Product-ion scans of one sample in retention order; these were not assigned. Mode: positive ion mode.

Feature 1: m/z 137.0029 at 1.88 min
95.009:999 95.998:946 86.993:732 104.014:565 86.003:442 77.986:311 116.007:242 97.003:191 125.008:121 105.004:98

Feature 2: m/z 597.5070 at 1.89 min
528.497:999 529.004:277 519.505:131 498.499:130 537.504:124 519.991:119 529.504:87 170.959:86 451.492:85 507.491:59

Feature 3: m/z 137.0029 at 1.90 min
86.992:999 95.009:997 95.999:879 104.015:390 77.986:276 97.000:201 86.004:168 88.007:128 125.010:107 105.012:104

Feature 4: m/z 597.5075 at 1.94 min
528.494:999 519.492:403 565.960:321 529.491:257 537.511:236 529.005:193 507.496:185 498.499:164 272.167:164 172.997:145

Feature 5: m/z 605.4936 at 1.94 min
170.958:999 545.492:750 152.947:314 155.935:279 137.926:235 140.068:160 575.492:122 172.950:120 321.927:118 188.965:102

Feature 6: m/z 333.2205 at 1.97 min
333.217:999 165.092:595 274.181:413 150.068:285 316.192:282 272.164:143 207.103:75 166.095:71 192.101:63 317.192:59

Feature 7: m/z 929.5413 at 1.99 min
465.275:999 272.165:665 466.280:266 274.181:204 273.168:94 258.150:72 275.185:54

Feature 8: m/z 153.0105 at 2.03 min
97.008:999 78.994:431 141.020:322 123.010:191 109.011:175 132.014:168 101.012:163 138.995:151 141.988:139 120.020:112

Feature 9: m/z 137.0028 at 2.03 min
95.009:999 95.998:833 86.993:549 104.014:521 86.003:162 125.012:161 116.009:149 77.987:108 76.996:105 102.952:54

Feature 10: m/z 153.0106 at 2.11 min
97.007:999 141.017:450 141.989:312 140.979:309 110.021:257 101.013:249 78.994:240 123.008:216 108.994:163 118.015:114

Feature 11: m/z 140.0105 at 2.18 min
97.007:999 99.003:763 80.991:552 124.966:509 108.975:312 125.005:264 125.972:230 106.968:140 78.992:129 118.989:127

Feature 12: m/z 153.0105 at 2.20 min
97.008:999 110.020:403 141.017:382 101.013:354 140.983:224 109.013:205 139.000:176 118.015:113 108.989:106 104.995:104

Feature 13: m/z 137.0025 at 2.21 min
95.009:999 86.992:397 104.016:344 116.006:188 125.011:176 96.000:175 77.985:161 86.006:96 116.109:48 99.005:46

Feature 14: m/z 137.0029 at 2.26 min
95.009:999 95.998:734 86.992:594 104.015:400 77.987:316 86.004:240 116.005:190 97.002:185 125.014:119 76.996:86

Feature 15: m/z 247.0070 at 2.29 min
159.007:999 187.002:824 186.929:599 143.013:534 171.906:419 143.984:406 140.997:342 168.994:318 125.002:298 168.918:283

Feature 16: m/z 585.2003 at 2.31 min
303.089:999 271.098:910 423.145:564 151.040:532 107.047:331 123.045:185 121.065:150 424.145:131 165.057:112 169.051:108

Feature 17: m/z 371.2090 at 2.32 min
209.154:999 109.065:794 191.145:742 165.128:475 167.070:426 190.965:359 135.084:340 151.112:322 107.087:294 187.077:267

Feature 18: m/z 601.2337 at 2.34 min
331.154:999 287.128:321 151.076:295 137.061:265 313.144:223 332.157:165 285.114:157 189.092:139 255.102:114 163.077:93

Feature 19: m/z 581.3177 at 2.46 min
485.290:999 301.179:961 503.304:556 283.170:401 302.185:211 486.295:202 467.283:149 329.209:141 504.307:122 145.099:100

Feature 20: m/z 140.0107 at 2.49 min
97.008:999 99.003:836 124.964:460 122.972:275 78.993:235 110.012:210 117.011:205 116.974:147 90.988:140 80.994:133

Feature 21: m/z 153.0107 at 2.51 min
97.007:999 141.018:681 110.020:423 79.019:273 140.980:270 78.999:246 106.973:205 88.993:188 108.989:165 104.995:164

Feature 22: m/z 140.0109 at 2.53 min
97.008:999 99.003:574 124.964:372 74.875:332 78.997:270 90.989:184 111.005:154 123.979:137 127.041:127 110.012:121

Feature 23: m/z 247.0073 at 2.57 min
159.007:999 187.002:589 186.928:307 171.906:289 143.984:237 125.001:202 168.919:179 168.992:142 143.013:139 153.893:120

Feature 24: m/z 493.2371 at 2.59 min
493.235:999 165.093:292 272.161:237 162.056:170 192.104:129 288.158:104 150.068:99 287.175:83 190.049:79 476.256:75

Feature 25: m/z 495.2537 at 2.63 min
495.249:999 272.164:546 274.181:436 178.087:292 302.173:278 318.171:234 246.150:210 192.104:206 190.089:191 165.091:178

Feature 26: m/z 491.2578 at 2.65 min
302.176:999 491.256:777 192.102:204 203.107:152 303.181:119 220.097:85 259.170:77 189.089:64 165.092:60 188.083:55

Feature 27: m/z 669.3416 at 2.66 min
481.308:999 669.342:611 246.149:320 482.312:267 274.180:167 194.119:98 464.277:96 523.320:92 165.092:89 192.104:67

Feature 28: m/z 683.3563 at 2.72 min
683.359:999 246.149:245 481.307:230 523.316:208 274.180:139 194.119:88 165.093:73 482.313:70 272.166:55 524.325:49

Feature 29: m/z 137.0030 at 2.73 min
86.992:999 95.999:939 95.010:912 104.015:774 116.005:299 86.003:254 125.010:129 76.996:104 77.987:80 96.991:68

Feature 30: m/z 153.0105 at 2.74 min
97.008:999 140.982:496 141.017:420 78.995:345 123.008:326 108.962:232 72.935:198 101.015:197 118.017:186 79.020:159

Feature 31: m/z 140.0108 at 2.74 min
124.964:999 99.003:863 97.006:807 125.001:275 121.994:189 88.989:175 89.999:171 125.970:163 78.954:161 92.994:145

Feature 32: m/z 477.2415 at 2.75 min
477.238:999 272.165:506 192.068:209 165.091:166 286.143:126 192.104:125 176.068:101 315.084:91 174.055:89 242.114:79

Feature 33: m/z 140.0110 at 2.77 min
99.004:999 97.006:700 110.007:268 134.961:244 118.993:224 125.957:219 80.991:208 117.013:174 94.997:162 119.019:147

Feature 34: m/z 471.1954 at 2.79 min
471.193:999 427.165:133 455.163:121 268.134:84 456.167:68 428.170:59 412.142:54 413.151:53 269.141:38 443.198:36

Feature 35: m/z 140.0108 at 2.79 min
99.003:999 97.009:646 78.995:343 124.966:270 88.991:239 80.991:236 86.998:192 125.974:163 79.019:161 98.006:158

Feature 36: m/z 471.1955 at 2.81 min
471.193:999 427.165:169 455.161:138 268.133:98 456.165:69 413.148:61 428.173:61 412.143:57 411.139:49 443.200:45

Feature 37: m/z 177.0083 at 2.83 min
95.009:999 104.014:503 86.003:304 96.006:301 86.998:242 117.004:203 116.005:181 105.013:148 97.004:115 125.010:109

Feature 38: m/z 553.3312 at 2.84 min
553.329:999 535.316:177 246.151:173 192.101:115 272.165:113 205.110:94 521.302:86 288.194:81 244.133:80 274.177:80

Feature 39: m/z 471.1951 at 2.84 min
471.193:999 455.160:121 427.160:85 413.144:77 411.132:68 412.143:67 428.166:52 268.135:48 456.166:47 269.139:42

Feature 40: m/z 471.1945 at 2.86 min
471.192:999 456.165:101 427.168:97 254.118:95 455.161:81 428.175:65 240.102:54 413.151:50 412.141:49 255.124:49

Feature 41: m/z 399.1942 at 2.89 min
367.165:999 399.194:512 325.152:409 308.130:381 298.145:241 280.131:228 340.158:218 108.045:194 368.171:192 298.108:164

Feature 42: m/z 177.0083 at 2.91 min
95.009:999 104.014:560 86.003:276 116.006:228 96.007:209 147.008:160 117.005:130 125.011:125 86.999:114 97.003:93

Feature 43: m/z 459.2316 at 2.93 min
459.229:999 444.205:286 443.198:138 429.181:121 445.208:65 428.173:59 414.157:54 415.203:37 415.165:35 430.184:33

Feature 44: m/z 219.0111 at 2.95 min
159.008:999 143.985:305 158.956:101 140.998:92 219.014:75 91.003:50 145.988:48 125.974:47 176.980:47 146.946:41

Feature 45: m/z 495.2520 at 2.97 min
495.251:999 288.160:312 165.092:69 178.087:66 189.093:63 151.076:61 289.163:44 206.084:38 208.097:34 477.237:32

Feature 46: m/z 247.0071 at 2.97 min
186.929:999 159.009:878 171.907:690 187.002:595 168.917:592 143.012:496 153.894:445 125.003:301 90.904:267 168.992:232

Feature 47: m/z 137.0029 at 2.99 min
95.999:999 86.993:965 95.010:930 104.016:740 116.007:359 77.987:270 86.005:148 87.929:55 87.997:55 118.949:52

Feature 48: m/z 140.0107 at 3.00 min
99.003:999 97.008:699 78.994:633 125.972:311 124.964:298 79.019:244 93.980:229 96.986:221 125.954:192 126.981:191

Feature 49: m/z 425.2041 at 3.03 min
79.021:999 81.014:307 347.181:284 318.130:215 271.171:194 191.064:190 145.105:187 301.178:169 176.080:148 259.082:146

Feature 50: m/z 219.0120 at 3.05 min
159.008:999 143.985:462 140.996:105 125.976:94 219.011:84 129.008:58 158.952:48 153.977:46 192.968:46 160.990:44

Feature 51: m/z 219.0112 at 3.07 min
159.008:999 143.983:296 219.010:155 200.999:83 134.956:70 141.004:70 161.010:69 158.977:62 70.959:50 78.997:47

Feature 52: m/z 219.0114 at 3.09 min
159.008:999 143.983:370 140.996:313 143.930:143 158.957:123 219.011:122 144.970:100 120.936:94 97.004:89 127.977:76

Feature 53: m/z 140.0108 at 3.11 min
99.006:999 97.009:930 96.007:443 80.988:333 115.132:231 127.954:219 125.974:197 78.996:175 106.952:171 86.993:159

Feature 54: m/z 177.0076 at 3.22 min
95.009:999 104.014:617 96.006:343 86.003:312 116.006:215 86.994:185 125.011:163 147.006:129 126.009:106 146.007:106

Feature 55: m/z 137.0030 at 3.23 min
95.009:999 86.992:665 95.998:517 104.015:407 86.005:401 77.988:241 97.003:144 116.006:141 125.011:94 102.952:77

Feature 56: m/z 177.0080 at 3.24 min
95.010:999 104.015:485 96.006:403 86.002:298 116.006:249 117.005:162 97.005:161 105.013:133 147.004:119 125.012:110

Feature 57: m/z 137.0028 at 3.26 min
95.998:999 95.009:939 86.992:764 104.014:499 77.988:485 86.002:370 116.008:74 125.011:65 97.002:63 120.960:60

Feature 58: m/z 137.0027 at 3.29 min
86.992:999 95.010:879 95.999:719 77.987:481 104.014:393 86.002:289 76.998:141 116.006:140 97.005:108 105.009:75

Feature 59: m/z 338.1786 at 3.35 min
338.175:999 308.130:250 322.143:134 323.150:112 309.135:104 269.153:61 239.108:55 199.075:52 266.080:43 280.094:38

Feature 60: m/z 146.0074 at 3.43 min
95.009:999 86.993:475 95.998:400 104.015:365 77.987:263 86.002:189 72.935:155 116.006:124 125.010:107 90.945:86

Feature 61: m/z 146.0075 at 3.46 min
95.010:999 95.999:681 77.989:320 104.014:292 90.947:201 86.993:183 86.003:168 102.933:101 88.968:99 76.992:94

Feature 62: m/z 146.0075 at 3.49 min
95.009:999 104.015:916 96.000:515 86.991:481 134.922:355 86.001:246 90.949:237 86.016:179 102.953:173 136.919:128

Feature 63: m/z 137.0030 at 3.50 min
86.992:999 95.999:912 104.014:874 95.010:748 86.003:238 77.987:221 116.009:181 80.013:139 108.010:100 90.000:97

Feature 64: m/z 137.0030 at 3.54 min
95.009:999 95.999:946 86.994:709 104.015:636 77.984:254 116.005:229 86.002:157 99.004:126 78.011:108 94.983:97

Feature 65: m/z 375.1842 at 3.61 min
375.180:999 261.112:229 329.177:134 331.190:95 246.090:78 233.119:70 247.094:57 314.153:56 301.181:54 203.070:53

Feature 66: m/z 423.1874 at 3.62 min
79.020:999 345.170:563 231.103:140 229.124:68 346.170:60 317.173:48 299.168:45 189.051:40 261.222:39 216.079:31

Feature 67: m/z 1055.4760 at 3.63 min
367.152:999 368.154:187 385.163:107

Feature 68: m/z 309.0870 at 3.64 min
74.928:999 188.966:990 170.958:951 152.946:828 248.971:697 267.176:469 79.020:430 225.127:423 192.049:243 125.010:225

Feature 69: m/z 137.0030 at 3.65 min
86.991:999 95.008:916 104.016:546 95.998:469 76.996:274 86.003:265 116.007:223 77.986:208 94.989:124 86.094:123

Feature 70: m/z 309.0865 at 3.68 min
170.957:999 188.967:676 74.930:454 248.972:397 152.945:364 79.020:270 230.959:203 155.933:128 192.053:114 267.173:102

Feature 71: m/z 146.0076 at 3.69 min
95.009:999 104.015:339 134.919:244 86.990:208 94.976:205 113.020:141 95.079:129 97.004:126 77.990:114 99.113:109

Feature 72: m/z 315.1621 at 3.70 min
315.161:999 199.079:339 239.106:268 255.091:243 269.156:199 227.104:198 240.078:180 142.078:143 155.091:140 212.084:134

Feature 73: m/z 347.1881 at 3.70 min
231.105:999 301.180:499 241.097:370 347.186:364 152.988:324 232.109:271 259.172:259 209.135:171 216.080:170 187.113:166

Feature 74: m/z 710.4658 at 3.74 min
269.190:999 297.186:458 251.180:436 209.133:356 187.113:297 329.213:235 270.196:231 357.191:159 227.142:93 298.188:85

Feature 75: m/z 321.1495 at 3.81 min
321.148:999 243.137:110 84.957:104 242.280:84 97.100:59 98.057:57 155.941:57 151.064:48 182.979:47 125.102:46

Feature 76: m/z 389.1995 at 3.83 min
313.183:999 389.199:668 229.087:638 246.091:615 270.126:591 231.066:562 255.102:461 255.137:453 237.093:452 253.123:413

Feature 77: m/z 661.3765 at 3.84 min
259.168:999 661.385:322 147.082:210 625.354:172 107.085:170 159.119:162 133.103:160 391.230:156 257.156:152 187.109:150

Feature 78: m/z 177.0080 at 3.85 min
95.009:999 104.014:509 86.003:297 96.002:244 116.006:209 117.003:202 117.999:126 86.999:123 97.002:114 147.005:105

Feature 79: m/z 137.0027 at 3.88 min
95.009:999 95.998:280 104.014:276 86.992:247 77.991:128 97.006:85 125.011:71 120.965:54 86.001:52 116.006:50

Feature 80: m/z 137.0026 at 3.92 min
95.009:999 86.992:792 104.016:432 86.001:345 95.999:322 77.988:203 86.113:104 116.002:98 87.932:72 125.010:71

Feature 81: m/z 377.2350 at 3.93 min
313.181:999 345.208:591 314.184:238 215.070:173 285.190:166 215.111:154 275.133:144 231.098:132 253.115:132 271.133:122

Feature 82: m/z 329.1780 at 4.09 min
329.176:999 299.127:625 314.152:549 271.098:242 281.114:165 285.110:133 284.106:125 271.133:110 270.089:105 256.076:101

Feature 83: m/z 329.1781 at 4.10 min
329.174:999 314.151:320 299.127:316 271.139:138 271.091:133 172.917:99 243.067:92 281.118:82 270.089:79 159.043:69

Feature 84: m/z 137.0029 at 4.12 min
95.998:999 86.992:949 95.009:831 104.014:545 86.003:493 80.888:154 125.011:97 118.949:90 105.973:89 103.977:77

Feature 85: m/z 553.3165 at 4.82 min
251.047:999 363.172:849 307.109:572 419.235:565 475.298:292 364.174:135 420.236:103 476.300:90 308.117:66 252.050:62

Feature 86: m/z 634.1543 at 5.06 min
634.153:999 375.093:19 285.019:15 271.928:13 195.099:13 366.237:11 434.097:10 374.081:10 465.290:10 615.567:9

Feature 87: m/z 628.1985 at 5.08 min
299.062:999 355.069:888 225.044:723 285.008:676 371.101:506 91.059:451 223.064:423 359.029:320 356.070:267 300.057:203

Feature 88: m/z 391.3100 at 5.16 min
391.306:999 79.019:192 77.003:18 211.040:15 109.014:15 368.284:15 111.118:13 125.131:13 97.048:12 120.910:11

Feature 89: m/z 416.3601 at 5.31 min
79.020:999 338.342:593 321.317:214 339.350:187 85.103:142 277.291:127 156.139:94 119.086:90 123.123:85 111.117:73

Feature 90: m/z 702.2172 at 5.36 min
299.061:999 355.069:895 225.042:670 285.009:612 371.103:562 223.064:383 359.028:320 429.090:307 300.061:239 167.054:237

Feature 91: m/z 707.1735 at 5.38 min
707.170:999 288.999:28 285.027:25 116.988:24 371.155:21 378.924:20 671.126:20 619.571:19 168.056:19 410.051:18

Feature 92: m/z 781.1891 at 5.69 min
781.191:999 300.061:30 301.059:22 299.066:21 91.057:21 357.074:19 359.056:17 225.058:16 358.077:14 303.057:13

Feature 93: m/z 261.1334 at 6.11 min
261.131:999 172.956:122 74.936:77 109.033:63 170.995:63 150.920:58 107.052:55 123.040:51 233.909:48 160.114:47

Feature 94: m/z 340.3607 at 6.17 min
340.358:999 82.076:55 70.063:55 83.084:53 158.153:48 96.092:44 127.140:39 237.851:37 125.135:34 165.987:32

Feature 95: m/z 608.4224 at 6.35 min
608.421:999 459.951:32 256.877:30 277.140:28 90.974:28 230.874:26 107.948:24 306.896:24 487.799:24 593.905:24

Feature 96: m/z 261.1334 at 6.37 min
261.132:999 170.995:132 194.018:79 107.967:75 161.101:75 79.018:69 133.977:60 77.037:56 182.948:51 238.003:47

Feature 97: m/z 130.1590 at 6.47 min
130.161:999 118.961:132 116.974:120 126.957:60

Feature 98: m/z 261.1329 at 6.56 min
261.131:999 105.069:101 147.081:99 233.902:96 228.895:86 230.869:78 142.946:77 119.084:77 189.093:72 74.936:52

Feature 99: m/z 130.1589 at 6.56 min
130.158:999

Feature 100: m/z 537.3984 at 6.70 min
537.397:999 282.281:142 299.312:28 90.978:21 281.296:18 283.276:14 157.103:13 152.038:13 381.815:13 80.947:13

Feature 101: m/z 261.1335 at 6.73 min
261.132:999 189.007:108 170.990:105 194.012:85 124.942:63 169.109:63 161.095:60 140.931:59 170.960:56 184.975:48

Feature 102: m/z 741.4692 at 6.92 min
495.270:999 663.456:874 607.396:822 551.335:564 439.207:532 608.398:432 383.146:408 496.273:292 664.463:230 440.203:218

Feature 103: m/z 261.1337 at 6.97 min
261.132:999 170.994:101 140.991:69 145.066:57 246.902:54 228.872:53 76.981:53 132.056:49 107.051:46 190.012:45

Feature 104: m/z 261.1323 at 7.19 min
261.132:999 220.176:59 176.005:52 210.893:45 135.011:42 168.937:36 228.895:35 103.055:35 136.939:33 246.903:33

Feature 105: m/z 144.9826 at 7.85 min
121.968:999 118.966:310 121.944:140 94.943:133 100.947:129 103.949:84 99.003:75 117.961:74 116.974:73 84.957:70

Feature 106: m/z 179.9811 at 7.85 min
79.022:999 101.947:512 152.957:434 138.938:366 153.962:312 136.954:293 122.941:253 95.974:245 106.963:232 119.957:202

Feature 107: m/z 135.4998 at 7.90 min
86.993:999 90.947:742 95.010:718 96.000:689 86.002:595 77.988:360 72.938:296 118.929:198 116.911:165 125.962:127

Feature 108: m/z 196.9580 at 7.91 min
134.957:999 152.969:530 90.948:293 150.954:228 120.942:195 153.966:137 156.956:112 119.946:107 166.938:105 129.996:101

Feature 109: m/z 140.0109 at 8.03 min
97.008:999 99.003:804 80.993:350 78.996:290 124.964:229 110.010:176 96.991:161 116.997:156 115.007:103 88.992:79

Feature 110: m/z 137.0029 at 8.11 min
95.010:999 95.999:878 86.992:869 104.015:580 77.985:325 86.002:96 116.007:96 125.012:96 97.004:64 76.997:62

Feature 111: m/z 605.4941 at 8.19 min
170.959:999 545.487:619 152.947:594 155.934:175 565.963:144 545.989:141 188.968:138 575.491:128 247.929:105 536.477:105

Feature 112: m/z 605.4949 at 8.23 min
170.959:999 545.490:716 152.948:349 545.993:223 188.970:202 155.936:136 536.489:128 575.493:102 137.925:90 546.491:89

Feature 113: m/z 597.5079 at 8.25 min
528.496:999 519.490:343 528.999:278 498.510:168 565.966:139 154.983:128 537.511:125 170.955:122 152.948:115 453.943:97

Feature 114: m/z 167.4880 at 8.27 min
134.957:999 100.002:587 90.947:418 152.966:367 102.000:331 72.935:256 109.007:217 150.952:210 97.006:200 138.951:184

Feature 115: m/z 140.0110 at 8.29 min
97.009:999 99.003:342 80.992:301 78.995:293 117.016:238 87.993:144 106.953:137 86.994:127 118.993:114 88.993:113

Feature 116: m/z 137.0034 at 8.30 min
95.009:999 86.992:778 95.999:694 104.015:685 86.003:385 116.008:214 76.997:117 125.012:101 77.984:99 80.010:71

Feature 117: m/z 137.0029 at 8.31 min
86.992:999 95.009:859 95.998:587 104.014:373 86.003:320 77.989:180 116.006:113 86.918:111 76.997:108 87.927:84

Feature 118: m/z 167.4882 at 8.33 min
134.956:999 109.006:692 101.998:689 134.921:554 152.967:518 90.947:443 79.018:413 100.002:413 138.018:393 97.007:356

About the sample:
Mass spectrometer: Maxis II HD Bruker q-TOF
Preparation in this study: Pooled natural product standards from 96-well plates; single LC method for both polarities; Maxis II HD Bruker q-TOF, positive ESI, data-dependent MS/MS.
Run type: standard
Dataset: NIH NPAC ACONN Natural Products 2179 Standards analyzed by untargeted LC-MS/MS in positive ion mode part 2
